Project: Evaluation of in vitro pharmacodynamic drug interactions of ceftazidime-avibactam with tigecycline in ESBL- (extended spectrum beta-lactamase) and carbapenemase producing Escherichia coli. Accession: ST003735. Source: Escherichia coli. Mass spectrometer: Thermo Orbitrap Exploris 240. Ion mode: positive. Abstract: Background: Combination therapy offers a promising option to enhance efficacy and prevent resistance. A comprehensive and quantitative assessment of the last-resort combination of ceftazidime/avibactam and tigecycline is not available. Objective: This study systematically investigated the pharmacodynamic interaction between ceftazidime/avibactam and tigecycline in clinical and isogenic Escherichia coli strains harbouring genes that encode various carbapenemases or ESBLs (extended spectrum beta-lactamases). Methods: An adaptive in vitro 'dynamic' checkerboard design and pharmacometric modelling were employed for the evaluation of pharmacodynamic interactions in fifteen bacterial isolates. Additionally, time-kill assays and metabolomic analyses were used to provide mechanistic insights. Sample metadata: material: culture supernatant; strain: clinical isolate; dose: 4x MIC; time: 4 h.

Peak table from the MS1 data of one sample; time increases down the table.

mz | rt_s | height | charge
248.108 | 362 | 1.2e6 | -
376.154 | 362 | 8.1e5 | -
61.778 | 362 | 5.6e5 | -
201.123 | 363 | 5.9e6 | 1
173.128 | 363 | 5.0e6 | 1
247.104 | 363 | 2.4e6 | -
721.323 | 363 | 1.8e6 | 1
358.161 | 363 | 1.7e6 | 1
355.161 | 363 | 9.1e5 | -
628.300 | 363 | 7.0e5 | -
156.072 | 364 | 6.2e6 | -
372.156 | 364 | 5.1e6 | -
655.315 | 364 | 3.4e6 | 1
61.011 | 364 | 2.8e6 | -
575.321 | 364 | 2.1e6 | 1
150.054 | 364 | 2.0e6 | -
157.097 | 364 | 1.1e6 | -
606.316 | 364 | 8.1e5 | -
401.185 | 364 | 7.1e5 | -
737.296 | 364 | 6.4e5 | -
520.279 | 365 | 5.8e6 | 1
471.281 | 365 | 5.1e6 | 1
344.104 | 365 | 5.1e6 | 1
378.202 | 365 | 3.7e6 | 1
511.287 | 365 | 3.1e6 | 1
328.130 | 365 | 2.9e6 | 1
532.279 | 365 | 2.1e6 | 1
151.058 | 365 | 2.1e6 | -
138.055 | 365 | 1.7e6 | -
677.296 | 365 | 1.6e6 | 1
611.288 | 365 | 1.3e6 | -
129.102 | 365 | 1.1e6 | -
693.270 | 365 | 7.8e5 | -
445.266 | 365 | 7.4e5 | -
352.021 | 365 | 7.3e5 | -
228.417 | 365 | 6.8e5 | -
633.270 | 365 | 6.2e5 | 1
424.219 | 365 | 5.8e5 | -
709.379 | 365 | 5.3e5 | -
549.243 | 365 | 5.2e5 | -
591.316 | 366 | 6.6e6 | 1
150.062 | 366 | 1.9e6 | -
657.325 | 366 | 1.4e6 | 1
531.295 | 366 | 1.3e6 | 1
265.155 | 366 | 1.3e6 | 1
106.049 | 366 | 1.2e6 | -
613.298 | 366 | 1.1e6 | -
316.198 | 366 | 9.5e5 | -
508.279 | 366 | 8.0e5 | -
415.255 | 366 | 6.1e5 | -
102.055 | 367 | 4.0e6 | -
330.202 | 367 | 3.8e6 | 1
667.377 | 367 | 1.6e6 | 1
400.186 | 367 | 1.3e6 | -
519.256 | 367 | 1.2e6 | 1
151.055 | 367 | 9.8e5 | -
505.276 | 367 | 8.6e5 | -
61.011 | 368 | 3.0e6 | -
133.033 | 368 | 1.9e6 | -
138.048 | 368 | 1.5e6 | -
105.056 | 368 | 1.4e6 | -
87.026 | 368 | 1.3e6 | -
251.114 | 368 | 1.2e6 | 1
320.197 | 368 | 1.1e6 | -
197.128 | 368 | 1.1e6 | -
615.370 | 368 | 9.1e5 | -
109.063 | 368 | 8.6e5 | -
663.371 | 368 | 7.9e5 | 1
169.133 | 368 | 7.1e5 | -
228.418 | 368 | 6.5e5 | -
134.031 | 368 | 6.0e5 | -
308.158 | 369 | 4.5e6 | 1
211.144 | 369 | 2.9e6 | 1
593.326 | 369 | 2.2e6 | 1
287.173 | 369 | 2.0e6 | -
183.149 | 369 | 1.6e6 | -
465.232 | 369 | 7.9e5 | -
481.205 | 369 | 7.4e5 | -
728.418 | 369 | 6.6e5 | -
483.292 | 369 | 6.0e5 | -
603.370 | 369 | 5.6e5 | -
71.544 | 369 | 5.4e5 | -
470.297 | 370 | 3.3e6 | 1
400.219 | 370 | 2.6e6 | -
491.250 | 370 | 2.3e6 | 1
296.179 | 370 | 1.8e6 | -
645.381 | 370 | 1.6e6 | 1
352.186 | 370 | 1.4e6 | -
511.323 | 370 | 1.1e6 | 1
245.149 | 370 | 1.0e6 | -
601.355 | 370 | 5.9e5 | -
527.193 | 370 | 5.7e5 | -
443.250 | 371 | 4.6e6 | 1
556.333 | 371 | 1.3e6 | 1
313.121 | 371 | 9.1e5 | -
185.128 | 371 | 8.9e5 | -
302.207 | 371 | 7.2e5 | -
527.282 | 371 | 6.4e5 | -
204.136 | 371 | 5.7e5 | -
157.133 | 372 | 2.5e6 | 1
200.103 | 373 | 1.5e6 | -
419.145 | 373 | 1.0e6 | -
401.222 | 373 | 6.0e5 | -
574.344 | 374 | 2.4e6 | 1
457.265 | 374 | 1.8e6 | -
369.249 | 374 | 6.6e5 | -
215.131 | 374 | 5.4e5 | -
60.055 | 375 | 2.0e6 | -
588.359 | 375 | 8.3e5 | 1
74.060 | 375 | 7.7e5 | -
733.433 | 375 | 7.0e5 | 1
412.184 | 375 | 6.1e5 | -
396.210 | 375 | 5.7e5 | -
203.133 | 375 | 5.4e5 | -
229.118 | 375 | 5.3e5 | -
419.261 | 375 | 1.2e6 | 1
599.376 | 375 | 9.9e5 | 1
683.371 | 375 | 9.7e5 | 1
487.195 | 375 | 9.0e5 | -
433.277 | 375 | 6.8e5 | -
555.244 | 376 | 1.2e6 | 1
473.282 | 376 | 8.9e5 | -
508.287 | 376 | 7.9e5 | 1
674.386 | 376 | 6.9e5 | -
209.128 | 377 | 2.8e6 | 1
145.108 | 377 | 1.8e6 | -
452.190 | 377 | 7.3e5 | -
414.234 | 378 | 4.6e6 | 1
60.056 | 378 | 1.9e6 | -
456.208 | 378 | 8.4e5 | -
436.216 | 378 | 8.1e5 | 1
471.221 | 378 | 7.8e5 | 1
227.152 | 378 | 6.6e5 | -
399.224 | 378 | 5.8e5 | -
449.239 | 379 | 5.4e6 | 1
585.360 | 379 | 2.8e6 | 1
74.060 | 379 | 1.0e6 | -
145.108 | 380 | 3.9e6 | 1
226.130 | 380 | 3.7e6 | 1
441.234 | 380 | 2.7e6 | 1
172.097 | 380 | 2.2e6 | 1
429.271 | 380 | 9.8e5 | 1
216.136 | 380 | 7.9e5 | -
431.250 | 380 | 7.7e5 | 1
226.082 | 380 | 7.0e5 | -
359.145 | 380 | 7.0e5 | -
217.146 | 380 | 5.6e5 | -
320.171 | 381 | 5.2e6 | 1
582.324 | 381 | 2.8e6 | 1
215.145 | 381 | 1.1e6 | -
215.132 | 381 | 8.9e5 | -
191.118 | 381 | 8.5e5 | -
462.234 | 381 | 8.3e5 | 1
215.146 | 381 | 6.9e5 | -
238.120 | 381 | 5.5e5 | -
491.250 | 382 | 3.1e6 | 1
243.134 | 382 | 2.9e6 | 1
130.050 | 382 | 2.0e6 | -
90.055 | 382 | 1.7e6 | -
638.339 | 382 | 8.9e5 | 1
102.055 | 382 | 6.3e5 | -
645.417 | 382 | 5.2e5 | 1
398.169 | 383 | 4.7e6 | 1
382.195 | 383 | 4.4e6 | 1
719.417 | 383 | 3.4e6 | 1
741.399 | 383 | 1.0e6 | 1
157.097 | 383 | 8.9e5 | -
212.038 | 383 | 8.8e5 | -
472.276 | 383 | 7.2e5 | -
361.210 | 383 | 6.8e5 | -
592.355 | 383 | 5.4e5 | -
133.032 | 384 | 6.2e6 | -
380.193 | 384 | 2.5e6 | 1
288.192 | 384 | 1.0e6 | 1
444.245 | 384 | 8.8e5 | 1
675.391 | 384 | 5.5e5 | 1
74.060 | 385 | 2.3e6 | -
126.077 | 385 | 1.7e6 | -
281.149 | 386 | 3.7e6 | 1
255.131 | 386 | 3.1e6 | 1
90.055 | 386 | 1.5e6 | -
233.142 | 386 | 1.4e6 | -
271.105 | 386 | 1.0e6 | -
74.059 | 386 | 6.3e5 | -
187.144 | 387 | 5.1e6 | 1
234.147 | 387 | 1.5e6 | -
235.153 | 387 | 1.4e6 | -
315.222 | 387 | 1.3e6 | -
366.202 | 387 | 1.2e6 | 1
499.276 | 387 | 7.0e5 | -
530.318 | 387 | 5.6e5 | -
392.185 | 388 | 6.3e6 | 1
397.256 | 388 | 7.5e5 | -
414.167 | 388 | 6.5e5 | -
338.168 | 389 | 1.2e6 | -
346.197 | 389 | 1.1e6 | 1
488.253 | 389 | 8.0e5 | -
97.076 | 389 | 7.9e5 | -
456.245 | 390 | 1.4e6 | 1
556.333 | 390 | 6.4e5 | -
